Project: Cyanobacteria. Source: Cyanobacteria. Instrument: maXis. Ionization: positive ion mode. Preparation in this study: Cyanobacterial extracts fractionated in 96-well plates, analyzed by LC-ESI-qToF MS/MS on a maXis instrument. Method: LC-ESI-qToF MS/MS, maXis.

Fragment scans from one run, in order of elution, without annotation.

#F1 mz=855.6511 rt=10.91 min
226.951 26
315.154 8
362.925 8
427.279 7
434.274 8
438.501 56
439.277 7
439.507 19
440.508 8
441.297 100
441.971 6
442.307 19
719.860 8
853.594 10

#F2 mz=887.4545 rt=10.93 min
108.081 4
158.975 4
226.953 18
243.942 5
379.232 4
395.246 4
405.306 4
442.336 5
455.312 100
456.319 22
457.316 9
457.381 5
469.379 4
885.559 7

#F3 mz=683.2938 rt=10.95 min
91.074 88
158.962 94
226.956 100
254.885 75
303.132 77
326.996 71
431.386 72
450.479 77
544.469 74
591.380 80
606.451 81
661.442 71
680.408 71
681.476 83

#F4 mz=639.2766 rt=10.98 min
177.166 67
274.009 57
283.262 89
311.292 87
313.174 57
539.375 79
548.345 63
569.307 99
606.913 57
636.452 72
637.091 100
637.389 65
637.423 65
637.686 68

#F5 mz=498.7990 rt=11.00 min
166.089 10
226.953 63
227.145 11
227.960 11
228.963 10
292.959 14
294.937 12
315.174 12
362.925 29
430.916 14
455.311 100
456.320 69
496.488 37
497.231 20

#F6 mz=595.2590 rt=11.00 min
163.944 60
199.133 70
214.118 61
226.951 99
287.035 72
325.136 60
356.844 69
378.904 60
388.858 60
392.956 61
525.285 100
526.281 61
593.411 74
593.482 72

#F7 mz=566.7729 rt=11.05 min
109.070 9
130.164 11
158.962 13
226.952 100
268.301 10
284.291 10
294.938 48
298.010 9
362.926 72
363.935 13
430.918 40
510.556 15
533.278 9
545.785 11

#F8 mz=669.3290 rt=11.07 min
158.964 50
204.083 35
226.956 86
265.962 52
283.263 81
311.298 97
312.296 49
665.465 43
666.639 41
667.001 45
667.410 100
667.489 79
667.649 39
667.785 41

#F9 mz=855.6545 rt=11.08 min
226.952 24
243.938 35
294.939 21
430.904 15
430.933 14
438.500 50
439.510 45
441.300 100
442.302 18
447.903 16
455.314 22
687.300 13
719.857 13
852.761 16

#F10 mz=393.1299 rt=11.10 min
149.025 97
163.112 42
202.087 38
219.082 41
243.944 45
259.134 41
263.128 57
307.800 36
326.274 46
390.188 61
390.235 38
390.259 100
391.108 77
391.266 54

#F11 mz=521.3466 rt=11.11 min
233.188 70
257.139 50
270.318 59
282.315 69
388.845 80
441.285 72
455.309 93
456.317 100
457.329 56
518.331 63
518.829 44
519.333 93
519.381 65
519.828 44

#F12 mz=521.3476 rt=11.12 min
216.924 49
364.375 49
378.289 42
381.208 42
441.292 87
451.355 44
455.321 68
456.316 44
477.309 51
518.342 66
518.415 52
518.837 100
519.307 66
519.563 58

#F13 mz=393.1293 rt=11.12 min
158.961 37
167.085 46
172.113 42
193.098 50
226.965 51
227.229 44
243.950 36
248.142 34
325.067 33
362.186 56
390.258 100
391.200 51

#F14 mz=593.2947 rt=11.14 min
173.079 100
200.954 33
320.857 25
455.316 30
456.326 27
456.848 34
522.465 34
525.288 51
526.289 26
547.286 28
573.397 24
590.478 45
591.398 30
591.608 23

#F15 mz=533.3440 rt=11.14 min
158.963 42
176.134 25
226.949 34
237.109 30
405.139 24
463.409 36
465.417 24
529.790 27
530.409 45
530.469 100
531.337 41
531.354 44
531.391 50
531.474 34

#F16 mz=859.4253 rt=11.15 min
158.966 17
166.099 12
226.951 53
243.937 13
294.930 11
311.939 14
362.930 17
438.501 56
439.506 25
441.298 100
442.305 11
640.901 13
726.733 11
844.542 11

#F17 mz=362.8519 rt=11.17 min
158.965 51
162.057 10
226.951 100
227.957 7
227.994 8
240.263 7
293.132 7
294.001 8
296.905 7
325.236 7
329.271 7
360.246 7
361.144 18
361.231 7

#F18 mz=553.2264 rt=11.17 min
120.985 4
127.038 4
261.243 4
307.102 5
441.216 7
442.216 7
482.267 4
497.277 100
498.214 4
498.283 27
499.284 5
550.625 20
551.352 25
551.634 9

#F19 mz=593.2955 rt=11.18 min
173.080 10
191.178 7
235.045 7
341.209 7
388.857 8
441.212 9
497.281 100
498.286 13
499.290 12
516.306 7
525.284 14
553.336 20
590.329 7
591.422 9

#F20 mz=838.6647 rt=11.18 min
158.966 30
226.952 100
285.124 13
306.210 14
362.922 18
420.897 12
430.912 21
467.411 12
540.189 12
566.891 38
702.858 16
744.429 12
771.479 26
835.551 14

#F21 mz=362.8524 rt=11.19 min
95.089 6
158.965 58
160.972 6
176.976 6
184.884 6
186.973 6
226.951 100
293.968 7
297.091 12
319.236 8
359.390 7
360.359 6
361.155 9
361.231 14

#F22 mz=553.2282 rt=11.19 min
156.079 13
186.087 9
199.139 10
282.317 24
352.898 16
441.218 31
497.279 83
498.283 35
499.295 13
516.405 10
549.852 10
550.633 59
551.355 100
551.631 31

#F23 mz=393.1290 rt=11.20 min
126.114 37
134.095 61
135.102 36
158.966 74
166.084 34
167.093 35
226.955 33
244.116 34
322.254 100
323.260 35
390.223 32
390.276 49
391.199 51
391.243 47

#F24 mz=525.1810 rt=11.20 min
142.940 27
198.222 25
199.103 25
261.134 28
283.270 29
298.341 25
386.850 26
444.312 25
464.552 27
487.344 28
522.259 28
522.339 37
522.594 100
523.608 46

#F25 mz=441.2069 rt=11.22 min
239.006 3
273.068 3
305.125 2
315.163 4
371.162 6
399.249 4
438.242 4
438.504 100
438.800 2
439.149 3
439.233 5
439.270 2
439.332 4
439.507 64

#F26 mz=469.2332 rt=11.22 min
116.055 100
129.985 48
172.116 91
175.017 54
226.950 55
264.926 47
265.963 78
329.160 51
333.190 48
352.202 51
427.271 68
427.314 61
466.817 68
467.298 83

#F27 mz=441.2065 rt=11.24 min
269.995 3
275.116 3
336.261 3
371.164 7
372.160 4
399.240 2
438.240 13
438.308 3
438.504 100
438.847 3
439.239 5
439.329 3
439.362 3
439.506 69

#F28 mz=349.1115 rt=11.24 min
51.015 61
59.041 96
142.091 56
177.084 71
182.062 50
275.116 61
332.267 64
347.132 51
347.162 46
347.210 100
347.259 46

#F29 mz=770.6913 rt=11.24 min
226.952 100
353.181 22
362.927 26
363.922 23
430.914 38
498.902 31
566.897 30
634.879 36
636.425 26
691.405 24
761.150 21
767.459 34
768.140 23
768.474 29

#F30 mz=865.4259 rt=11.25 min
189.087 58
200.952 57
218.923 67
226.953 100
227.958 62
298.223 59
362.919 58
408.369 62
438.497 63
442.298 60
456.841 58
573.866 61
861.561 77
863.631 62

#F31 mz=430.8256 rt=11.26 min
141.161 6
158.965 23
184.893 6
226.952 100
227.960 15
265.970 6
294.939 11
311.292 7
320.873 6
362.931 6
397.752 6
428.282 7
429.262 13
429.317 19

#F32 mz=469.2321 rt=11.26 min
150.125 38
158.964 33
172.117 100
174.112 36
181.121 35
253.039 35
265.959 53
266.970 71
273.061 34
329.171 33
404.246 37
465.272 34
466.312 43
467.314 43

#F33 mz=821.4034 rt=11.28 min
226.949 100
226.983 28
320.870 31
333.241 30
376.260 26
411.338 25
430.937 25
447.902 39
536.381 23
678.455 23
706.536 25
786.512 28
808.437 23
819.587 26

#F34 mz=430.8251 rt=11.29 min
90.976 13
127.149 7
144.100 7
158.970 11
184.887 12
220.043 8
226.951 100
275.163 7
311.307 11
369.249 7
374.259 8
428.274 17
429.283 14
429.318 17

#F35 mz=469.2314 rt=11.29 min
80.882 39
116.053 35
128.140 32
129.986 34
172.117 100
197.975 34
226.950 85
265.959 49
270.025 55
286.034 34
400.897 41
466.825 59
467.105 86
467.221 37

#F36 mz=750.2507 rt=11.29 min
123.043 5
158.962 5
226.951 7
447.913 8
576.884 5
653.320 7
693.347 10
694.359 6
709.380 100
710.384 46
711.380 61
712.386 21
746.849 6
747.849 7

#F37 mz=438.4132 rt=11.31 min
172.117 69
186.222 44
191.184 42
214.256 56
216.919 49
266.288 50
300.962 100
315.163 46
369.005 46
371.159 97
379.982 48
383.996 51
425.305 48
436.241 45

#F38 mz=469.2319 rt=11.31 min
153.133 27
172.116 91
217.257 25
265.964 45
278.866 22
351.203 23
373.940 24
421.232 26
427.281 27
433.776 24
467.100 100
467.258 27
467.289 32
467.319 38

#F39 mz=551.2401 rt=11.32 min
113.099 31
133.086 24
226.955 24
254.140 27
254.279 48
323.198 22
417.244 24
441.280 21
465.249 54
481.257 100
482.261 37
508.546 36
518.849 23
549.342 32

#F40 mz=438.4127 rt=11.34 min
175.093 52
218.928 70
221.142 54
249.077 59
252.881 69
253.160 52
254.879 54
371.161 77
375.260 58
435.286 90
436.177 60
436.295 100
436.743 60
438.418 53

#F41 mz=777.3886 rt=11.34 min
109.104 48
150.126 38
226.953 100
241.010 40
243.950 43
282.321 43
298.917 41
362.933 44
363.250 43
571.361 49
572.865 39
698.980 72
762.583 43
774.862 48

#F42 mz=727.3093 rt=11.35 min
133.984 72
226.953 100
307.266 57
387.253 57
436.206 60
463.453 73
533.453 57
550.546 59
582.866 72
589.891 59
712.582 89
725.368 60
725.413 70
725.536 88

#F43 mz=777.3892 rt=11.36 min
150.131 64
158.966 63
220.131 61
226.949 100
228.207 77
301.206 61
371.204 91
436.967 81
484.290 76
527.330 71
551.517 87
607.496 84
678.941 77
774.887 99

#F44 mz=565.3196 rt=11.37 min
137.119 9
158.965 23
226.951 34
270.113 12
280.309 10
287.138 100
288.143 12
294.944 15
362.923 29
430.912 20
511.558 9
517.341 9
563.328 9
563.412 11

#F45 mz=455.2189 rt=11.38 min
184.978 26
239.237 24
270.971 23
352.284 48
353.282 26
385.179 25
413.262 34
452.400 24
452.518 100
452.800 36
453.172 25
453.212 24
453.250 31
453.522 91

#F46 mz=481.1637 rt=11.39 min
133.081 15
141.128 17
149.014 15
226.974 16
242.074 14
275.909 14
339.191 15
413.188 16
441.298 100
443.299 27
447.432 17
478.281 22
479.320 14
479.430 16

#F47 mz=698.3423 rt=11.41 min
136.142 27
158.962 48
226.952 100
283.202 31
311.297 41
312.300 27
362.927 38
430.909 50
498.896 38
533.375 32
566.888 41
634.888 26
696.009 42
696.656 70

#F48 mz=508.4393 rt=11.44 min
158.961 48
224.182 46
256.263 52
258.116 40
282.315 56
284.292 56
285.295 60
390.659 40
437.225 52
441.292 100
471.111 60
505.541 83
506.289 52
506.540 95

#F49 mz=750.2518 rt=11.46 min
226.954 2
653.313 1
654.308 1
693.351 3
694.349 3
695.350 3
709.379 100
710.382 54
711.117 1
711.379 47
711.515 1
712.383 20
713.383 6

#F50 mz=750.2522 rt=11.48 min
447.903 1
693.353 3
694.355 2
695.345 2
709.382 100
710.386 34
711.383 45
712.384 19
713.388 4

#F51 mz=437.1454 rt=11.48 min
125.100 30
149.029 21
171.125 23
202.999 20
218.162 19
311.302 25
320.864 35
347.213 20
372.174 31
388.933 19
406.214 23
434.288 100
434.697 24
435.292 82

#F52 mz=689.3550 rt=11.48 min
107.966 75
142.082 77
158.965 96
226.945 88
252.927 85
259.187 89
362.932 93
525.311 81
543.280 84
625.402 88
647.443 100
684.483 84
685.426 97
686.956 79

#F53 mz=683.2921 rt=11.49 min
155.022 34
198.077 30
243.945 34
263.129 32
289.249 33
352.891 30
376.188 42
378.050 30
469.338 34
614.350 32
620.416 32
647.468 30
681.381 100
681.467 59

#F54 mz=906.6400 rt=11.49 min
158.964 13
226.954 100
362.927 19
430.915 22
492.246 13
499.909 15
521.250 13
537.912 13
566.888 18
702.867 15
703.867 14
885.513 14
903.567 28
904.572 14

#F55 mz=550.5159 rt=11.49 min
130.158 35
183.065 25
226.949 40
313.000 27
413.264 25
438.289 24
481.262 35
484.196 25
492.543 30
508.547 100
547.535 26
547.574 23
548.589 28
548.804 24

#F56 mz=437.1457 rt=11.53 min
144.100 21
195.051 21
317.204 21
320.870 23
368.953 22
371.159 29
372.157 24
374.285 28
383.226 28
434.284 54
434.458 24
435.211 24
435.288 100
435.373 22

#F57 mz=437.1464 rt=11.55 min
90.978 18
130.132 24
149.021 20
184.886 22
214.247 22
221.122 24
226.953 18
252.879 23
300.979 24
369.081 21
371.160 21
412.182 17
434.289 100
435.296 74

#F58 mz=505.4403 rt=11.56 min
168.069 25
232.102 27
256.266 29
284.292 35
296.196 25
300.977 30
320.863 26
331.170 26
362.936 35
437.232 100
441.296 54
503.285 55
503.361 59
505.441 53

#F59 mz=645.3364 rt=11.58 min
136.112 54
143.046 58
158.965 60
253.110 66
259.211 53
320.221 76
471.099 66
507.150 60
513.487 54
559.397 71
575.504 55
641.479 100
643.362 66
643.488 61

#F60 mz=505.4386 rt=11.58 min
108.079 49
127.043 48
151.127 50
232.982 84
242.300 71
255.289 52
270.974 50
279.025 53
284.293 100
371.178 60
416.292 50
438.227 69
439.144 50
503.285 88
